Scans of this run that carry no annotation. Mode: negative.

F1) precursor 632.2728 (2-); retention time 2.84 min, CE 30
m/e         Height [%]
168.133     3
241.131     4
257.125     4
258.110     3
299.136     5
324.166     4
329.146     5
352.201     3
356.157     3
369.187     13
386.168     4
416.194     12
427.169     6
481.242     7
523.178     16
526.229     5
538.263     30
541.259     11
545.240     11
550.266     4
568.274     46
569.284     4
570.268     7
588.289     4
602.262     27
614.259     9
617.247     13
632.272     100

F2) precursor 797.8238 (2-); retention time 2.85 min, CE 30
m/e         Height [%]
258.111     4
319.106     4
337.115     7
363.095     4
368.159     7
452.142     100
453.143     13
464.144     6
482.150     16
532.236     4
550.232     4
567.264     11
699.344     5
758.806     17
759.308     11
773.813     26
774.314     14
779.348     4
780.322     4
788.820     7
789.315     4
1048.445    3
1065.470    60
1066.472    25
1077.464    5
1078.466    3
1095.484    29
1096.483    15

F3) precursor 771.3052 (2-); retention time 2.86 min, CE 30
m/e         Height [%]
185.057     7
315.133     6
485.201     7
500.210     11
556.235     12
596.231     22
597.232     5
614.252     7
625.241     16
694.244     100
695.247     25
709.265     12
709.768     8
711.268     10
712.264     6
718.273     73
718.775     37
724.291     28
725.292     9
727.283     10
738.272     29
739.268     6
740.285     22
740.787     15
742.301     92
743.306     23
755.298     6
822.309     6

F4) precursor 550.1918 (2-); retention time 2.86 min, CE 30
m/e         Height [%]
127.052     15
128.036     52
145.062     39
197.057     10
226.956     16
238.083     50
256.094     18
274.120     9
366.144     24
384.154     17
494.207     8
495.189     12
512.211     100
513.207     17
530.227     10
618.253     9
623.241     21
641.255     39
642.258     9
659.271     12
728.291     23
973.401     19
991.410     48
992.418     22
1003.414    37
1004.408    22
1021.420    93
1022.421    51

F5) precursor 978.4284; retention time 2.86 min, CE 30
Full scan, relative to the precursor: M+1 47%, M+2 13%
m/e         Height [%]
119.035     3
259.141     21
370.174     3
530.258     100
531.261     5

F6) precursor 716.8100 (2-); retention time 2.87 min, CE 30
m/e         Height [%]
183.078     3
186.088     32
242.114     4
296.136     4
314.147     53
315.149     4
394.663     5
509.236     6
529.214     13
529.718     6
541.713     8
542.216     4
550.227     100
550.728     47
559.233     7
559.735     4
679.304     8
707.801     7
708.305     6
716.808     11
790.344     6
982.446     6
1026.415    4
1059.445    5
1084.443    5
1101.461    54
1102.466    23

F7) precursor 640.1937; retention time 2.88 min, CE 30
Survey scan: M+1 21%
m/e         Height [%]
78.959      100
96.970      37
128.035     8
173.093     3
355.162     18
412.184     4
466.195     4

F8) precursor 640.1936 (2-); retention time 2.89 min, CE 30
m/e         Height [%]
173.093     16
224.068     15
329.111     14
355.161     79
356.166     12
458.153     13
466.193     16
606.287     19
623.305     12
954.384     17
981.387     12
998.414     19
999.403     15
1029.404    20
1041.421    47
1042.413    32
1059.427    71
1060.422    32
1068.417    18
1073.432    17
1085.445    39
1086.424    33
1087.430    14
1103.449    100
1104.449    51
1183.408    15
1201.427    35
1202.428    21

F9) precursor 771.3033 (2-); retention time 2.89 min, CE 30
m/e         Height [%]
185.057     19
500.214     13
556.242     16
596.237     28
611.250     16
612.249     17
614.245     17
642.259     35
694.244     95
695.245     35
709.272     16
712.254     11
718.272     83
718.766     49
724.289     47
725.295     13
726.312     28
727.307     43
738.272     31
740.281     46
740.785     28
741.297     34
742.306     100
743.303     21
749.288     11
753.301     17

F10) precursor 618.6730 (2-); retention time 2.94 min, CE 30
m/e         Height [%]
145.062     14
225.052     84
754.305     15
772.318     16
781.309     15
798.328     40
799.316     24
816.339     35
896.316     27
897.308     19
914.334     46
915.340     14
981.353     13
998.380     29
1012.332    29
1013.351    14
1016.396    17
1024.383    30
1025.377    34
1026.372    15
1042.398    100
1043.397    68
1060.406    77
1061.409    42
1140.382    41
1141.364    15
1158.385    63
1159.382    29

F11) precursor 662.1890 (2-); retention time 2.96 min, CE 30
m/e         Height [%]
139.287     28
153.067     51
204.719     27
226.947     41
235.248     25
244.736     22
259.057     22
312.084     83
353.148     34
377.151     37
600.265     31
643.272     39
644.279     96
798.326     41
1085.418    29
1086.416    36
1103.431    41
1111.419    47
1112.400    35
1129.424    94
1130.418    73
1147.428    100
1148.436    81
1245.434    51
1246.436    36

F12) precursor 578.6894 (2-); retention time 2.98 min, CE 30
m/e         Height [%]
126.020     23
128.035     100
145.062     15
146.046     22
207.079     6
224.105     6
225.026     7
225.052     65
404.197     8
432.192     12
450.199     56
535.254     8
772.313     10
773.319     6
781.299     7
786.330     8
798.331     12
799.319     15
816.333     39
817.339     7
834.353     9
897.299     7
914.315     13
1016.406    7
1042.396    10
1043.396    7
1060.406    16
1061.403    10

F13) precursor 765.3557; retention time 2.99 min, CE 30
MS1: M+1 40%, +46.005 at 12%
m/e         Height [%]
224.104     5
242.115     8
281.125     3
299.136     10
368.160     5
395.146     10
395.207     5
435.199     8
453.211     21
465.210     6
466.240     4
483.221     14
509.248     5
510.233     7
660.315     5
690.322     9
721.336     10
735.344     100
736.345     8
747.347     17
765.354     87

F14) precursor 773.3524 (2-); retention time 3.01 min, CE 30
m/e         Height [%]
185.094     13
201.136     22
226.950     4
410.205     13
521.733     10
550.244     21
550.747     13
557.249     5
563.234     10
563.733     8
584.756     6
585.764     35
586.263     21
605.762     7
653.306     4
654.766     7
663.274     100
663.774     73
664.277     10
677.331     4
764.348     43
764.845     42
765.347     5
959.427     5
1061.495    7
1087.483    5
1327.546    8
1328.550    6

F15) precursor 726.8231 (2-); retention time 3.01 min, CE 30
m/e         Height [%]
187.074     14
243.110     11
453.226     8
460.715     8
468.213     11
525.235     11
539.247     34
540.256     7
552.243     8
560.756     55
561.255     26
589.269     20
589.767     9
611.778     14
612.275     8
654.795     16
655.297     9
690.810     10
702.807     16
703.315     14
709.332     9
711.818     100
712.319     76
712.820     10
866.380     7
1051.483    10
1122.526    15
1123.521    7

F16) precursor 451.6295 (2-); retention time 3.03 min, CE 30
m/e         Height [%]
96.970      100
116.072     18
128.035     28
214.055     6
226.953     6
227.103     13
322.104     4
371.158     4
407.161     4
415.186     4
421.174     7
544.223     4
663.226     7
681.235     6
682.243     3
725.264     6
742.292     4
745.240     6
789.263     9
806.289     5

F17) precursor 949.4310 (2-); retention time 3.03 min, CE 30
m/e         Height [%]
166.063     6
272.138     4
355.166     4
369.189     9
521.237     5
525.240     4
539.260     12
565.274     8
609.305     7
622.285     7
750.355     16
751.355     8
776.376     4
792.354     4
794.380     30
795.373     25
796.379     5
885.405     5
931.419     5
940.423     7
940.911     6
949.436     47
1043.448    5
1068.442    7
1085.467    100
1086.469    51
1087.466    10
1103.489    4

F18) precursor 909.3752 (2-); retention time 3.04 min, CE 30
m/e         Height [%]
323.136     31
571.267     6
627.265     9
682.784     11
683.280     6
733.280     12
776.819     6
856.366     8
862.371     14
862.873     10
868.372     9
868.868     10
877.377     79
877.876     56
878.370     10
888.366     10
888.859     6
894.369     12
894.870     9
900.372     13
900.866     11
901.866     13
902.367     10
909.367     100
956.427     8
1191.538    11
1255.545    16
1256.534    7

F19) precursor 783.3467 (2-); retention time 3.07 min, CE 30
m/e         Height [%]
243.111     7
258.113     5
541.262     12
581.764     12
582.265     5
610.273     7
617.279     53
617.784     22
645.788     18
646.295     13
652.299     7
668.303     21
668.801     13
702.316     5
711.320     12
711.822     10
723.818     6
747.327     11
759.344     5
759.837     8
765.336     6
768.342     100
768.843     70
769.347     6
774.335     5
774.841     6
866.376     5
1235.581    10

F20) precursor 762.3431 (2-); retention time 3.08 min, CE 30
m/e         Height [%]
243.110     8
258.110     5
453.221     5
496.234     6
539.249     13
560.756     12
596.274     48
596.776     24
610.285     32
611.288     8
617.271     6
624.785     17
625.287     9
647.296     19
647.798     10
690.314     13
690.815     8
726.326     7
732.297     12
738.331     14
738.830     13
747.337     100
747.837     67
748.331     5
866.377     8
1122.521    5
1193.555    13
1194.559    6

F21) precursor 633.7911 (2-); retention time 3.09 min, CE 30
m/e         Height [%]
226.949     11
242.114     9
258.109     21
382.186     10
453.224     11
510.243     17
524.744     11
533.750     19
534.255     15
539.245     30
539.748     8
540.250     9
560.758     51
561.255     25
589.263     9
596.274     22
596.774     14
610.283     79
611.287     15
615.268     18
616.268     15
624.784     72
625.284     48
633.791     100
639.286     16
667.305     11
798.364     13
1068.506    11

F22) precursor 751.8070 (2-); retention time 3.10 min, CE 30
m/e         Height [%]
167.046     9
185.093     9
264.099     18
323.137     35
447.684     6
503.200     17
503.700     7
597.251     27
597.743     7
622.251     7
641.285     6
645.764     15
646.267     9
708.295     9
720.788     8
721.285     8
729.794     100
730.295     67
730.795     9
733.279     9
742.806     6
751.807     46
896.378     22
897.376     8
940.405     11
1007.409    16
1008.400    7
1051.427    9

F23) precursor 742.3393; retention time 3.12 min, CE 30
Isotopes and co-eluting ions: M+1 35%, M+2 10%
m/e         Height [%]
227.104     7
333.120     3
351.130     8
371.194     15
446.205     9
579.242     100
580.245     6
724.327     11

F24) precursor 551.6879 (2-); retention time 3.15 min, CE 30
m/e         Height [%]
116.071     18
128.035     53
172.109     100
216.135     12
226.953     13
227.104     23
304.016     10
371.157     10
398.204     19
477.210     13
478.192     20
663.226     12
681.237     10
707.250     21
725.265     21
727.225     19
745.230     9
771.253     23
789.266     27
898.375     12
924.388     13
942.399     23
943.396     18
962.377     9
988.389     15
1006.395    34
1007.400    12
1024.417    9

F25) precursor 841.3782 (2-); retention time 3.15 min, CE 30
m/e         Height [%]
227.115     10
242.115     7
243.110     5
252.135     11
300.131     4
311.173     4
397.184     20
439.230     4
492.210     14
496.252     12
509.235     9
519.257     5
536.284     6
650.327     57
651.331     12
680.337     5
793.351     4
811.366     4
823.356     10
826.371     7
826.873     7
841.375     45
865.384     6
958.421     7
984.407     100
985.409     38
1002.417    13
1003.416    4

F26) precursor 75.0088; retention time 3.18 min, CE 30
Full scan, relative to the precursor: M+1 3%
m/e         Height [%]
72.993      2
75.009      100

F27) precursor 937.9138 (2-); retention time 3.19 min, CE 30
m/e         Height [%]
467.185     13
497.198     16
508.255     22
538.265     19
595.245     26
625.260     62
626.258     17
682.276     14
775.376     15
805.387     18
813.349     11
892.893     17
893.399     20
893.914     10
898.901     11
899.390     15
907.898     40
908.402     60
908.897     30
914.399     26
914.895     21
920.407     20
922.906     45
923.405     100
923.901     65
939.438     11
1073.503    9
1092.516    9

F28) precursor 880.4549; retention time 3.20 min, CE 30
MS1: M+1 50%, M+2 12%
m/e         Height [%]
185.093     1
242.114     1
257.126     1
297.157     2
341.183     1
356.193     1
412.221     4
469.242     2
484.253     2
555.289     1
582.289     17
583.291     1
639.343     1
693.322     1
694.352     1
710.348     2
791.402     1
862.446     1
863.427     1
880.453     100

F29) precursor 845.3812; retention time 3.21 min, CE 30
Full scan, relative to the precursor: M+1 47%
m/e         Height [%]
93.933      5
94.045      12
110.025     6
128.036     2
153.067     2
167.045     3
185.093     12
242.115     6
264.099     21
265.102     5
283.142     3
313.154     3
323.136     7
324.139     2
410.205     45
411.207     24
467.229     3
548.246     4
549.250     4
580.273     8
581.278     7
620.281     2
677.325     16
678.327     19
756.342     2
757.336     3
828.378     3
845.380     100

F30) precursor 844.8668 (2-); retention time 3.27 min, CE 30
m/e         Height [%]
153.068     42
185.057     39
242.079     69
272.090     52
397.155     22
420.190     40
421.173     49
468.708     32
483.715     52
566.294     35
657.303     36
682.799     29
683.371     40
708.320     26
721.301     100
722.302     37
755.383     33
798.365     25
812.862     58
813.377     32
826.367     45
827.377     36
828.355     42
830.368     43
844.869     91
938.421     25
950.418     28
968.435     87

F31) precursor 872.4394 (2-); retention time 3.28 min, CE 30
m/e         Height [%]
169.098     28
201.136     43
248.104     21
266.115     95
440.227     29
468.259     11
591.782     86
592.283     48
592.784     14
599.288     36
599.789     23
619.795     24
620.298     17
725.343     42
725.844     34
726.345     11
753.358     15
753.856     11
835.420     53
835.921     47
836.424     23
863.434     18
863.934     19
1184.572    100
1185.573    57
1186.573    17
1240.598    41
1241.598    28

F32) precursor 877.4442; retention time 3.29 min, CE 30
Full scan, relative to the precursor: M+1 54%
m/e         Height [%]
110.025     4
153.067     1
185.093     6
227.116     1
242.115     1
266.114     1
311.174     1
323.173     1
355.162     7
452.215     9
477.249     2
509.236     9
521.273     2
536.284     3
580.310     2
590.300     1
607.325     1
634.322     1
709.357     1
719.374     10
720.376     1
744.370     1
776.394     2
788.395     4
833.416     21
834.414     2
859.432     1
877.443     100

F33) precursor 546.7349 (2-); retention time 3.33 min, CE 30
m/e         Height [%]
126.019     13
127.051     41
128.035     37
130.087     10
195.078     18
224.068     21
227.140     48
237.099     13
238.083     100
255.110     36
348.131     21
354.154     36
354.656     16
384.153     16
418.184     50
418.686     22
466.230     42
482.214     25
482.716     13
484.239     14
517.240     12
538.228     14
546.733     12
595.275     12
692.290     73
709.316     49
710.317     15
837.373     15

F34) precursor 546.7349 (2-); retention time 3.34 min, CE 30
m/e         Height [%]
126.019     12
127.051     35
128.035     43
130.088     11
195.078     19
224.068     15
227.140     40
237.099     13
238.083     100
255.110     30
348.131     20
354.154     29
384.151     13
418.183     36
418.685     19
466.231     34
482.216     19
482.714     14
484.241     11
517.243     13
538.229     12
546.730     13
595.274     10
692.290     70
693.293     19
709.318     30
710.312     14
837.378     10

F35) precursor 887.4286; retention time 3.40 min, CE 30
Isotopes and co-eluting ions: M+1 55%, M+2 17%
m/e         Height [%]
110.025     5
145.062     1
200.140     2
257.163     1
258.110     5
370.210     3
375.167     4
388.152     1
405.179     2
423.234     1
441.247     3
446.197     1
449.206     1
462.199     2
498.269     1
503.227     1
575.247     13
576.250     1
628.314     1
645.336     1
646.286     4
669.332     1
687.347     16
688.349     1
703.315     3
798.386     1
869.406     1
887.427     100

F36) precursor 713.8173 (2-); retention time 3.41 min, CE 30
m/e         Height [%]
167.047     6
238.083     6
258.110     13
333.121     38
351.131     82
352.134     10
393.179     6
408.191     5
467.227     5
490.213     7
528.244     34
528.747     15
540.225     8
563.765     10
564.263     7
575.248     15
625.286     6
632.269     19
632.769     10
646.283     5
669.317     6
672.261     10
695.346     8
913.407     100
914.409     41
970.425     5
1265.544    62
1266.546    36

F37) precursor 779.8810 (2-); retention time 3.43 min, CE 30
m/e         Height [%]
169.098     15
248.104     16
265.132     5
266.115     63
267.119     4
283.141     52
284.145     4
393.177     6
440.228     14
570.775     5
591.782     100
592.283     54
619.795     38
620.294     21
725.345     5
731.319     5
735.387     5
736.394     5
750.379     4
761.329     20
762.348     8
764.403     7
771.379     4
790.382     5
1184.572    90
1185.573    40
1240.595    47
1241.595    25

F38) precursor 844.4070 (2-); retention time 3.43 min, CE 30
m/e         Height [%]
160.073     16
241.120     11
452.190     9
480.285     11
577.286     67
577.788     32
605.796     10
723.847     11
724.344     12
732.848     77
733.350     50
733.850     9
746.369     8
754.862     100
755.362     74
755.855     8
826.330     7
835.403     27
835.902     28
844.404     23
930.505     21
987.535     7
1013.508    21
1014.508    9
1098.561    7
1155.581    11
1199.615    8
1510.722    7

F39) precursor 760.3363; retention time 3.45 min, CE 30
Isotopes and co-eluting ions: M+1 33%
m/e         Height [%]
128.035     5
145.098     4
242.151     36
243.113     4
264.099     7
273.055     35
328.204     6
372.190     4
387.133     4
397.207     8
486.273     100
487.274     6
654.320     4
760.333     95

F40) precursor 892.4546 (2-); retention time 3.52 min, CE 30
m/e         Height [%]
185.093     3
299.173     5
380.194     4
452.252     15
622.320     5
663.347     6
665.397     4
833.453     30
834.455     10
835.452     3
851.463     67
852.466     21
873.419     4
874.416     4
883.451     31
883.948     27
884.439     6
892.453     12
898.413     5
915.434     100
916.436     36
917.438     4
933.447     4

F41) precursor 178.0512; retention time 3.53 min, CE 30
m/e         Height [%]
59.014      18
71.014      9
77.040      4
89.025      10
116.050     5
134.061     100
178.051     66

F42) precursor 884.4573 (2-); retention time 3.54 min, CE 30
m/e         Height [%]
185.094     4
299.172     6
380.193     4
452.252     17
453.256     3
606.328     6
607.324     4
663.345     6
665.398     3
833.453     29
834.455     11
851.463     67
852.466     24
854.442     4
854.940     3
857.417     4
866.421     4
867.425     4
875.452     37
875.951     32
876.442     5
882.411     5
884.460     18
899.438     100
900.441     35
917.444     4

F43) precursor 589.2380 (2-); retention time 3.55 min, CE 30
m/e         Height [%]
127.051     15
128.036     100
146.046     36
209.130     10
212.103     11
229.131     37
241.120     11
242.117     15
257.078     14
261.123     35
415.147     15
436.255     10
469.270     12
495.135     46
496.144     10
513.149     28
545.277     26
549.343     13
559.292     31
567.351     47
568.357     15
571.278     11
664.370     20
934.448     13
1063.493    24
1064.494    18
1081.501    50
1082.514    22

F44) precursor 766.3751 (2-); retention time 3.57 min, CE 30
m/e         Height [%]
186.089     74
257.126     13
523.749     19
524.247     7
600.307     10
606.807     9
637.315     10
664.318     15
664.820     10
693.856     21
694.356     17
713.851     13
714.352     9
742.363     9
748.349     6
751.367     8
766.377     100
933.487     6
1048.519    6
1183.612    9
1201.627    27
1202.621    16
1213.611    6
1231.645    9
1388.721    10
1389.733    8
1418.734    29
1419.729    22

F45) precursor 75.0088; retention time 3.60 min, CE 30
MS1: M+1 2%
m/e         Height [%]
47.014      1
72.993      2
75.009      100

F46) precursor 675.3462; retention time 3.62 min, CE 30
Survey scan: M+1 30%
m/e         Height [%]
96.009      58
110.025     29
114.056     55
127.051     38
128.036     100
184.074     27
185.057     52
226.957     50
361.244     28
443.457     28
467.974     33
554.953     33
640.312     30
657.275     37

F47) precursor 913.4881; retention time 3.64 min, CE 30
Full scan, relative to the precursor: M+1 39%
m/e         Height [%]
99.884      42
111.009     72
128.036     100
129.020     50
282.993     41
296.009     43
648.348     92
692.371     75
748.605     48
823.378     52
869.438     55
895.457     65

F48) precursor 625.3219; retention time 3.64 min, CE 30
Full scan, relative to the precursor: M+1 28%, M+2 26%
m/e         Height [%]
114.057     50
128.036     100
227.140     79
354.718     40
477.235     81
551.289     56
607.327     34

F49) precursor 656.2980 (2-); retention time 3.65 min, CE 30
m/e         Height [%]
159.030     4
161.046     13
179.056     4
220.109     6
221.067     7
227.104     3
244.062     3
552.269     25
552.770     12
620.218     5
633.295     22
633.797     14
973.501     17
974.504     7
1087.534    8
1088.535    4
1105.544    100
1106.547    50
1107.543    4
1267.599    12
1268.598    7

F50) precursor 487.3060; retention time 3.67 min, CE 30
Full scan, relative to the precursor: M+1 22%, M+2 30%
m/e         Height [%]
96.009      17
114.056     12
127.052     20
128.036     32
130.089     13
180.103     21
241.120     13
261.125     17
297.228     11
331.000     10
337.178     16
451.328     30
452.209     12
487.307     100

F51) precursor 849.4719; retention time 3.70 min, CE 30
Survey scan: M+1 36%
m/e         Height [%]
131.071     100
687.421     14
759.439     9

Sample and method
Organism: Lacticaseibacillus casei
Mass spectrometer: Thermo Orbitrap Exploris 120
Sample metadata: dose: 1.5 mM; time: 2 hours; method: negative ion mode, reversed phase; genotype: evolved strain; material: bacterial cells; medium: MRS; treatment: hydrogen peroxide oxidative stress
Project: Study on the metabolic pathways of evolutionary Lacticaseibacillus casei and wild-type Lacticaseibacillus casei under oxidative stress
